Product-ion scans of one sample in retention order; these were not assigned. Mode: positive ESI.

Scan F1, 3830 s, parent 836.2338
Peak m/z,I (%)
776.713,100
357.090,71
777.711,44
356.097,37
355.100,28
358.095,23
359.113,20
651.728,17
283.059,14
281.063,11

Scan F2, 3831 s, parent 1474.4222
Peak m/z,I (%)
873.457,100
875.610,85
601.611,28
599.540,26
874.443,26
857.612,6
901.615,4
876.213,4
600.664,4
855.632,3

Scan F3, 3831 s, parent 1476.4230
Peak m/z,I (%)
876.558,100
875.566,85
874.545,84
877.549,54
873.565,53
602.551,33
601.591,33
599.602,24
600.690,19
603.634,19

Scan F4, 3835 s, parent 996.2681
Peak m/z,I (%)
237.062,100
311.131,18
355.146,14
607.188,9
503.152,8
371.100,8
681.181,8
978.023,7
445.213,7
429.188,7

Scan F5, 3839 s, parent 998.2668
Peak m/z,I (%)
237.078,100
239.075,20
238.078,19
223.062,5
311.095,4
312.088,3
622.377,3
513.612,3
189.808,3
270.115,3

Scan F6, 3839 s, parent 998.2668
Peak m/z,I (%)
237.022,100
238.007,26
239.032,16
311.075,12
355.118,11
835.839,9
980.099,9
836.759,8
357.102,7
429.084,7

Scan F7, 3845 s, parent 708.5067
Peak m/z,I (%)
551.326,100
495.263,87
607.388,47
184.072,18
439.201,8
663.449,8
185.076,5

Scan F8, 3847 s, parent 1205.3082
Peak m/z,I (%)
429.097,100
281.077,75
371.028,58
341.180,53
445.179,49
519.275,45
1176.171,41
1133.984,36
1130.934,23
952.898,22

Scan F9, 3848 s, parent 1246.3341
Peak m/z,I (%)
1187.103,100
861.783,56
1182.881,41
862.671,41
1192.664,41
1187.927,38
1229.083,37
735.270,37
906.012,33
1001.863,32

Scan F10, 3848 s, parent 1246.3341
Peak m/z,I (%)
1229.103,100
989.936,85
1081.144,75
1201.999,64
1214.992,55
1084.077,49
619.387,45
981.753,45
1033.994,44
1185.940,43

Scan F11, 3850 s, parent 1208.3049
Peak m/z,I (%)
340.978,100
1190.581,65
355.076,50
357.121,47
431.206,42
894.367,41
373.144,41
446.285,40
609.480,40
1146.125,39

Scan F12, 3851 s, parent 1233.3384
Peak m/z,I (%)
1215.401,100
948.494,80
812.635,74
1175.184,69
1089.138,50
1042.156,45
711.297,42
919.123,41
884.667,38
355.130,35

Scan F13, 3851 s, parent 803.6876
Peak m/z,I (%)
183.994,100
785.740,20
184.969,16
662.661,12
784.734,10
760.669,7
185.946,5
759.551,5
744.700,2

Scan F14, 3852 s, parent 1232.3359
Peak m/z,I (%)
1214.578,100
1172.877,48
1173.834,41
355.023,31
267.026,23
1147.926,21
1133.321,20
1181.502,20
1172.047,18
1215.259,16

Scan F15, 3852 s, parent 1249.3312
Peak m/z,I (%)
1231.057,100
557.518,82
1158.788,55
686.627,52
824.808,51
1130.189,45
930.349,43
895.474,42
1176.376,30
725.434,28

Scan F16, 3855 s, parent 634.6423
Peak m/z,I (%)
265.271,100
264.268,83
268.299,64
616.636,38
266.274,28
283.281,24
282.278,21
253.271,12
252.268,11
286.309,11

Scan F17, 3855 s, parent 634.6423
Peak m/z,I (%)
615.746,100
616.671,56
264.308,46
265.274,44
603.732,14
268.297,8
266.272,6
282.272,6
604.726,5
283.278,5

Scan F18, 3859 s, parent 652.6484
Peak m/z,I (%)
634.688,100
635.656,5
607.517,4
311.299,3
589.577,2
632.793,2
297.287,2

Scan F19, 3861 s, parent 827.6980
Peak m/z,I (%)
184.034,100
767.704,35
809.763,27
768.670,14
686.706,9
766.692,4
808.923,3
642.771,3
769.648,2
783.674,2

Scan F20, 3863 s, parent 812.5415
Peak m/z,I (%)
627.590,100
752.660,86
753.613,82
184.011,46
794.760,9
629.605,9
793.725,8
671.640,7
725.573,6
628.601,6

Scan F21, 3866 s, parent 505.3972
Peak m/z,I (%)
487.420,100
460.290,27
488.556,24
445.445,18
417.148,17
459.512,17
447.321,13
281.146,9
497.071,9
429.307,7

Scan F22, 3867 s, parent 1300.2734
Peak m/z,I (%)
1283.154,100
994.967,34
749.672,27
923.903,20
1079.317,18
850.986,18
993.711,17
1220.003,15
991.401,15
1253.269,14

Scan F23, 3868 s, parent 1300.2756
Peak m/z,I (%)
1282.226,100
1239.999,76
1283.085,74
1015.902,65
1009.141,53
340.985,42
1155.331,32
1266.085,31
769.310,31
970.862,31

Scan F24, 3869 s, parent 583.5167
Peak m/z,I (%)
565.517,100
285.228,77
267.191,59
566.520,39
520.555,28
523.442,28
327.321,25
525.454,12
524.679,12
538.644,11

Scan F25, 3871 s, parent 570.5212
Peak m/z,I (%)
553.462,100
552.506,79
507.428,67
525.263,37
371.262,27
489.506,24
510.579,19
471.190,15
297.206,15
311.274,12

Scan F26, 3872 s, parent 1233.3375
Peak m/z,I (%)
1175.224,100
1217.026,79
1218.034,75
877.880,49
792.784,38
1016.978,37
1175.930,37
757.639,36
756.937,36
1199.357,35

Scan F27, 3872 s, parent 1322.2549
Peak m/z,I (%)
672.617,100
1304.198,35
956.707,19
632.758,16
1305.257,11
1287.123,10
1262.138,8
1290.940,7
1187.271,7
1291.835,6

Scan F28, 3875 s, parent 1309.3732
Peak m/z,I (%)
1261.358,100
1275.492,25
784.771,23
1092.048,19
1023.823,18
495.514,16
1292.245,16
889.866,15
1245.289,15
757.660,13

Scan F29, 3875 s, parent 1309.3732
Peak m/z,I (%)
1260.378,100
1259.337,31
921.877,19
504.216,18
1290.579,13
741.215,11
355.171,9
429.240,9
813.553,9
1069.734,8

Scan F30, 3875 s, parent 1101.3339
Peak m/z,I (%)
237.078,100
238.079,23
239.075,12
223.063,6
311.097,5
163.060,5
225.042,2
149.044,2

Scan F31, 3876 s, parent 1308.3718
Peak m/z,I (%)
1259.390,100
1290.143,15
445.142,12
341.137,12
355.031,11
1260.045,10
1257.981,9
503.135,9
577.251,8
1273.502,8

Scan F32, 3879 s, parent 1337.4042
Peak m/z,I (%)
429.118,100
1260.745,73
341.047,55
355.146,48
1275.417,46
503.171,44
1261.553,35
430.239,26
281.154,26
1263.043,21

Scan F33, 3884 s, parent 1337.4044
Peak m/z,I (%)
429.118,100
355.085,81
356.077,62
430.141,61
1260.341,50
503.163,46
281.075,44
519.117,31
504.280,31
1274.677,28

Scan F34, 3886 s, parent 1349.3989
Peak m/z,I (%)
867.471,100
1275.310,68
1187.335,60
787.821,42
720.377,40
1181.444,39
1063.636,32
1109.467,30
1192.974,26
885.240,23

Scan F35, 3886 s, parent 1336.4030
Peak m/z,I (%)
355.166,100
429.176,94
1273.284,55
503.095,52
1259.402,39
341.173,29
369.186,20
1318.208,17
445.242,17
371.137,15

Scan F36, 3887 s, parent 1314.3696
Peak m/z,I (%)
1265.317,100
1297.007,23
682.490,23
625.341,21
911.882,17
1296.406,16
1270.399,16

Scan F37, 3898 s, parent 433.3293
Peak m/z,I (%)
275.085,100
289.132,83
141.034,59
127.054,54
320.843,35
322.869,30
85.102,29
293.091,27
307.145,25
148.972,17

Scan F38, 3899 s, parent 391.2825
Peak m/z,I (%)
279.111,100
148.951,90
113.071,30
166.980,20
261.083,18
71.078,11
373.300,10
260.214,3
233.097,2

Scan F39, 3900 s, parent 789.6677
Peak m/z,I (%)
184.010,100
604.554,11
771.713,11
185.008,10
648.755,7
770.840,3
186.002,3

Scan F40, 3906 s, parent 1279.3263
Peak m/z,I (%)
429.194,100
341.123,70
445.193,54
355.133,50
430.943,50
342.155,45
371.413,40
356.193,37
1028.798,31
1023.794,30

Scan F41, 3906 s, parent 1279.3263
Peak m/z,I (%)
429.188,100
371.102,93
340.997,68
520.318,54
356.035,52
281.052,41
430.184,36
342.005,36
1262.081,36
445.334,33

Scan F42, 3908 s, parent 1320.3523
Peak m/z,I (%)
1261.234,100
1276.974,50
1285.173,49
1289.086,45
955.910,44
694.383,42
956.820,42
839.313,37
645.099,33
1118.887,29

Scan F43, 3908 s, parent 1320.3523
Peak m/z,I (%)
1284.307,100
837.871,75
1303.285,75
1302.266,75
691.523,64
797.128,64
1206.201,61
1262.856,60
955.823,59
1227.294,54

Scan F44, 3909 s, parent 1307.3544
Peak m/z,I (%)
1289.285,100
1288.425,56
429.168,51
340.916,48
445.204,47
503.386,36
1103.800,27
999.870,26
1205.346,25
1271.267,25

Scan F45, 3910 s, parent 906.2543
Peak m/z,I (%)
355.069,100
359.027,89
221.083,61
341.017,53
299.061,49
149.044,47
225.042,43
281.050,37
285.008,33
429.087,32

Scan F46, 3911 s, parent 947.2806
Peak m/z,I (%)
883.770,100
928.949,92
887.749,73
930.060,62
901.880,61
837.927,59
836.694,56
835.533,55
631.501,53
892.027,52

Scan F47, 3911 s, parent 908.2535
Peak m/z,I (%)
355.068,100
359.027,92
221.083,89
149.044,77
225.042,59
299.060,57
357.066,51
341.016,50
356.069,49
281.050,45

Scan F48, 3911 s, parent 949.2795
Peak m/z,I (%)
930.910,100
931.834,66
864.751,42
887.638,31
783.917,26
640.602,25
563.660,22
837.909,21
886.652,20
885.863,20

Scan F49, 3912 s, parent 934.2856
Peak m/z,I (%)
915.944,100
870.963,75
916.946,50
871.758,36
429.193,36
888.881,34
578.558,32
633.514,32
874.793,29
632.577,26

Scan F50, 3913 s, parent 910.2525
Peak m/z,I (%)
361.024,100
357.066,98
149.044,96
221.083,82
355.068,68
359.028,65
225.042,57
356.069,57
360.028,52
299.060,50

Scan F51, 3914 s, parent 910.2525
Peak m/z,I (%)
431.091,100
432.060,49
357.040,47
430.085,46
429.076,38
433.079,36
343.012,27
355.147,26
356.043,22
358.020,17

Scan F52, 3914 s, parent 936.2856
Peak m/z,I (%)
918.779,100
917.939,75
900.761,55
431.172,42
606.709,42
840.680,37
875.737,30
849.779,29
429.162,25
206.047,23

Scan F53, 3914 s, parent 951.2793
Peak m/z,I (%)
405.388,100
933.739,83
917.041,63
669.642,59
686.666,54
712.918,50
840.896,49
372.116,46
863.988,42
853.006,39

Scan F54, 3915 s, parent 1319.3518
Peak m/z,I (%)
1301.555,100
840.339,74
1011.791,64
1283.304,61
1259.891,38
1070.076,38
1300.923,38
1005.095,29
703.557,29
948.740,29

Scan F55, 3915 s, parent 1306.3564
Peak m/z,I (%)
1288.126,100
998.916,70
355.104,60
1246.041,48
371.201,42
341.028,36
1262.413,32
1248.267,28
429.052,27
1258.342,27

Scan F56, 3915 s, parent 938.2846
Peak m/z,I (%)
305.979,100
306.979,18
104.106,9
761.601,8
513.453,8
332.337,7
719.257,7
736.069,7
794.448,6
189.173,6

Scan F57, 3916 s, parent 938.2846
Peak m/z,I (%)
919.830,100
920.754,99
305.987,88
878.799,39
639.550,36
877.749,33
820.829,30
307.107,30
640.507,22
819.769,19

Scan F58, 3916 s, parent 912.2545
Peak m/z,I (%)
357.066,100
361.025,92
149.044,80
221.083,65
358.067,61
223.080,57
362.025,54
359.061,52
301.057,52
343.014,51

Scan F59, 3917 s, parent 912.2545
Peak m/z,I (%)
431.083,100
433.052,95
912.254,94
432.069,87
357.029,55
430.093,39
358.029,38
359.048,34
434.053,33
342.994,33

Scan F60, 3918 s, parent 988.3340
Peak m/z,I (%)
969.928,100
669.593,70
971.789,44
643.609,41
970.795,29
953.609,23
606.559,19
952.042,15
925.046,15
928.877,15

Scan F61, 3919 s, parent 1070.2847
Peak m/z,I (%)
237.023,100
238.042,30
355.147,14
311.159,12
356.097,12
1053.084,12
371.186,11
608.314,9
682.384,9
341.088,8

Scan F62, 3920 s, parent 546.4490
Peak m/z,I (%)
447.375,100
529.453,47
528.602,27
527.537,9
483.442,6
486.502,5
537.507,5
448.024,4
511.521,3
510.545,2

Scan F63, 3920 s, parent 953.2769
Peak m/z,I (%)
893.805,100
935.090,95
935.906,69
892.000,48
894.859,38
866.121,34
893.100,31
904.238,28
890.924,26
823.681,25

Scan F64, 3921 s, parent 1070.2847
Peak m/z,I (%)
237.006,100
355.061,22
311.052,21
385.074,15
371.117,14
429.202,13
459.251,11
607.232,11
1051.922,11
681.163,10

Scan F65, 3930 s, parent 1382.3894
Peak m/z,I (%)
1324.657,100
1364.471,91
747.580,58
1347.476,49
1220.118,37
1022.611,37
783.733,31
1204.559,22
1052.080,16

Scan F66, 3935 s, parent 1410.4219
Peak m/z,I (%)
1350.990,100
866.660,78
1350.366,57
1130.575,50
835.688,49
678.520,39
789.617,36
837.878,35
1348.439,28
1262.339,27

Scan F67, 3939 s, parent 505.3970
Peak m/z,I (%)
283.069,100
487.518,80
281.052,67
282.023,35
417.094,35
460.379,33
447.363,19
488.439,17
221.113,13
343.084,13

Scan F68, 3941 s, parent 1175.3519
Peak m/z,I (%)
237.078,100
238.078,30
239.075,22
223.062,7
163.060,5
311.096,5
149.044,4
1156.761,3
225.040,2
225.057,2

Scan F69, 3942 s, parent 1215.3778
Peak m/z,I (%)
1198.263,100
879.647,89
1098.956,81
1028.094,73
1156.219,65
877.677,65
1158.034,65
1135.141,50
1022.820,49
999.025,47

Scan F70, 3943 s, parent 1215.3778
Peak m/z,I (%)
1197.074,100
1198.304,20
1155.242,15
899.450,15
1179.919,14
823.683,12
354.286,10
1074.136,10
1155.964,10
807.921,10

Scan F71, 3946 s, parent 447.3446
Peak m/z,I (%)
289.103,100
141.088,68
307.156,32
99.073,16
85.116,16
148.980,6
431.186,3
287.892,3
83.085,2

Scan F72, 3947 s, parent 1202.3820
Peak m/z,I (%)
1126.319,100
1186.206,55
1185.031,52
1080.205,20
835.876,20
1082.830,19
904.281,18
743.624,14
1167.195,14
1050.024,14

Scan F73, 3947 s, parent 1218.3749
Peak m/z,I (%)
1200.015,100
1200.975,64
879.577,52
608.339,31
597.368,27
961.663,26
544.610,25
1077.080,25
962.662,23
1118.572,22

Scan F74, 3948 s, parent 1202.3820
Peak m/z,I (%)
1125.292,100
1184.200,67
837.872,31
1184.958,27
1121.160,24
1104.538,18
794.037,16
1167.341,16
1159.412,16
838.879,15

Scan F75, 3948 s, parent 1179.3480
Peak m/z,I (%)
237.078,100
239.075,39
238.078,36
223.062,8
240.075,7
163.060,6
311.096,5
1156.595,5
241.066,4
535.258,4

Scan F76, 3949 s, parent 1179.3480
Peak m/z,I (%)
1130.263,100
1128.573,3
908.445,3

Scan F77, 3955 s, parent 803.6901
Peak m/z,I (%)
183.983,100
662.654,31
785.738,24
184.982,10
760.606,9
784.729,8
186.030,5
759.732,4
661.749,4
743.786,3

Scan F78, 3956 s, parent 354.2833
Peak m/z,I (%)
103.066,100
175.053,69
337.245,31
336.385,7

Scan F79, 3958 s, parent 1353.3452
Peak m/z,I (%)
355.140,100
445.163,79
371.257,59
429.250,43
341.109,31
446.173,23
356.116,22
324.933,21
503.152,16
504.186,16

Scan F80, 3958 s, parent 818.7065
Peak m/z,I (%)
184.072,100
185.076,21
186.077,11
124.999,4

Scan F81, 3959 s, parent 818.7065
Peak m/z,I (%)
183.993,100
184.958,23
800.774,17
799.802,14
185.959,11
775.621,8
677.694,7
759.657,6
758.438,3

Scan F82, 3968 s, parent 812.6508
Peak m/z,I (%)
627.590,100
753.623,23
184.022,13
752.667,11
795.650,10
794.811,6
725.558,4
207.998,4
671.639,4
629.616,3

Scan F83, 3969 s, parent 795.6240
Peak m/z,I (%)
197.001,100
777.678,50
763.653,48
599.548,27
713.589,20
764.662,17
611.668,15
654.619,15
585.636,14
645.575,13

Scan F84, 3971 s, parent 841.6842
Peak m/z,I (%)
781.686,100
796.679,55
656.615,51
184.000,47
196.975,40
782.654,32
823.750,22
780.657,17
197.962,13
756.663,10

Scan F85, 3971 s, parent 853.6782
Peak m/z,I (%)
184.072,100
712.627,11
185.076,10
164.008,8
690.643,7
670.599,6
162.955,6
120.966,5
794.580,4
426.400,3

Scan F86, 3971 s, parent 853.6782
Peak m/z,I (%)
712.700,100
794.621,100
810.641,23
183.963,10
835.974,10
711.690,8
795.754,4
670.725,4
809.844,4
835.268,3

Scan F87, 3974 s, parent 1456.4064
Peak m/z,I (%)
852.683,100
1238.080,93
1136.150,74
833.814,60
987.126,60
1396.753,49
857.567,47
853.632,46
1438.125,45
1163.982,44

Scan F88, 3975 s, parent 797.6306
Peak m/z,I (%)
197.080,100
184.072,60
797.631,33
198.083,32
196.072,7
95.085,6
109.101,5
199.085,5
264.267,4
135.116,4

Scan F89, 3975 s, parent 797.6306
Peak m/z,I (%)
197.048,100
738.706,62
765.714,42
656.676,40
198.002,35
779.757,23
184.099,23
600.672,22
715.640,18
764.754,17

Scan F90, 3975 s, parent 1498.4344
Peak m/z,I (%)
897.586,100
898.510,99
880.533,56
900.785,41
879.514,35
1441.836,25
899.526,25
896.519,22
923.587,19
625.502,18

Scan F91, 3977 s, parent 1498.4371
Peak m/z,I (%)
897.580,100
879.594,41
899.609,34
898.770,23
896.764,21
895.730,21
881.452,17
878.579,14
880.540,14
1442.600,11

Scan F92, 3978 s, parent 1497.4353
Peak m/z,I (%)
898.575,100
897.605,92
878.577,54
896.884,50
879.543,33
877.508,24
873.490,23
876.424,21
895.601,20
762.723,17

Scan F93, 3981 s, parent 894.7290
Peak m/z,I (%)
709.679,100
876.793,87
809.819,66
836.762,62
183.974,57
753.750,43
593.623,41
835.787,38
592.454,33
859.733,26

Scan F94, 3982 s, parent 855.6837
Peak m/z,I (%)
796.815,100
837.917,59
714.800,56
797.770,32
795.820,21
838.854,19
769.613,13
692.850,10
812.769,10
770.911,10

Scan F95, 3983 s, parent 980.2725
Peak m/z,I (%)
359.027,100
299.060,100
355.068,86
149.044,85
221.083,78
281.050,70
341.016,62
225.042,56
415.034,43
239.093,42

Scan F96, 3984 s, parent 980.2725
Peak m/z,I (%)
429.098,100
503.121,86
281.048,69
355.069,43
341.020,39
415.045,10
963.227,9
267.010,6
265.022,6
325.003,6

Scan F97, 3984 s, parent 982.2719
Peak m/z,I (%)
149.044,100
299.060,97
359.026,86
281.050,84
221.083,81
355.069,75
225.042,72
341.016,49
239.093,49
361.023,43

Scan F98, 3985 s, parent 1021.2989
Peak m/z,I (%)
719.601,100
1002.704,49
838.677,48
1004.044,43
877.765,31
660.378,29
944.795,27
693.635,26
961.069,23
991.982,23

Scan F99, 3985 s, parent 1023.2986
Peak m/z,I (%)
1005.767,100
1006.396,42
837.938,38
403.374,35
979.218,32
658.595,31
1008.118,29
767.720,29
988.117,26
991.028,25

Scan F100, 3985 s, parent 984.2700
Peak m/z,I (%)
149.044,100
225.041,56
221.083,52
299.061,52
301.057,42
361.024,35
281.050,33
285.007,30
222.084,29
223.080,26

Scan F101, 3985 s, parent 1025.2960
Peak m/z,I (%)
1025.284,100
1008.001,93
1007.141,83
837.655,58
965.366,30
905.867,28
445.201,27
434.446,25
966.453,25
838.746,24

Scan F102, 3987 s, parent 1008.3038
Peak m/z,I (%)
990.301,100
281.066,32
949.975,30
429.197,27
764.979,26
824.845,20
950.822,18
952.564,18
871.068,17
375.458,17

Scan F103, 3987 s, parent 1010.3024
Peak m/z,I (%)
991.956,100
993.557,91
994.280,41
965.072,35
431.285,27
863.771,22
754.965,20
931.963,20
935.212,20
408.224,20

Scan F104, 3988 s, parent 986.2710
Peak m/z,I (%)
149.044,100
301.057,63
221.083,55
361.024,53
225.042,49
283.047,48
299.060,47
151.041,45
223.079,41
300.061,39

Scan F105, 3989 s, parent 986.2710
Peak m/z,I (%)
431.135,100
283.062,87
507.141,80
433.136,80
432.126,75
506.175,69
505.169,68
281.053,57
357.094,50
282.069,44

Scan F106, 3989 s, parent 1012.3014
Peak m/z,I (%)
994.075,100
995.050,54
966.365,26
951.953,19
605.711,19
730.665,16
951.060,16
617.569,15
811.876,15
977.576,13

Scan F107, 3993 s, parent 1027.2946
Peak m/z,I (%)
1009.104,100
1010.041,52
967.027,47
864.755,43
941.825,43
969.239,40
942.651,27
968.313,25
991.068,25
779.564,24

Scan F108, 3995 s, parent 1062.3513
Peak m/z,I (%)
1046.130,100
1045.134,99
627.669,72
655.732,44
1002.919,43
838.985,43
841.342,29
929.234,27
844.934,26
1004.888,26

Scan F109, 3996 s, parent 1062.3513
Peak m/z,I (%)
1044.128,100
1045.056,99
1002.846,72
916.734,59
1001.931,56
929.899,50
655.720,35
759.797,33
999.085,32
1018.020,31

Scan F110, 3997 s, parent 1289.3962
Peak m/z,I (%)
1272.312,100
1231.319,60
1230.029,49
998.809,31
1128.258,29
681.725,23
1184.912,23
408.323,22
682.971,22
664.705,22

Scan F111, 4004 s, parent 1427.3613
Peak m/z,I (%)
851.643,100
577.600,13
593.494,9
697.757,8
1374.974,7
756.555,6
852.598,4
854.004,2

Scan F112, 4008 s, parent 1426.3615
Peak m/z,I (%)
851.551,100
878.370,61
549.589,50
706.701,40
1312.076,36
850.693,34
822.786,29
1368.252,29
1409.097,23
831.576,23

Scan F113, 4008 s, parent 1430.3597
Peak m/z,I (%)
1430.344,100
852.683,72
1412.364,31
851.638,26
853.813,26
1170.284,20
1098.573,13
822.802,12
1173.496,11
837.957,11

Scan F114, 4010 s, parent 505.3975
Peak m/z,I (%)
487.420,100
283.030,62
281.032,37
488.460,33
417.077,31
282.035,28
460.392,18
447.508,17
343.071,11
446.741,11

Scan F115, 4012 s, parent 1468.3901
Peak m/z,I (%)
734.416,100
869.561,67
895.672,53
870.369,50
867.639,35
877.883,30
866.660,21
1451.422,21
615.779,18
921.723,16

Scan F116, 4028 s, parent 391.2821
Peak m/z,I (%)
279.147,100
148.979,94
113.082,28
167.013,22
261.017,22
373.318,9
279.897,3

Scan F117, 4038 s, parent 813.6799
Peak m/z,I (%)
184.023,100
795.790,25
628.583,23
753.696,8
754.641,5
627.613,3
795.048,2

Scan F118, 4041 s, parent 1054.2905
Peak m/z,I (%)
355.068,100
221.083,97
299.060,87
149.044,84
359.027,71
281.050,70
225.042,55
356.069,47
239.093,45
285.008,44

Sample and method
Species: Mus musculus
Acquired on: LTQ Orbitrap Velos Pro
Method: lipidomics LC-MS/MS positive mode, LTQ Orbitrap Velos Pro
Time: 7 days
Material: lung
Project: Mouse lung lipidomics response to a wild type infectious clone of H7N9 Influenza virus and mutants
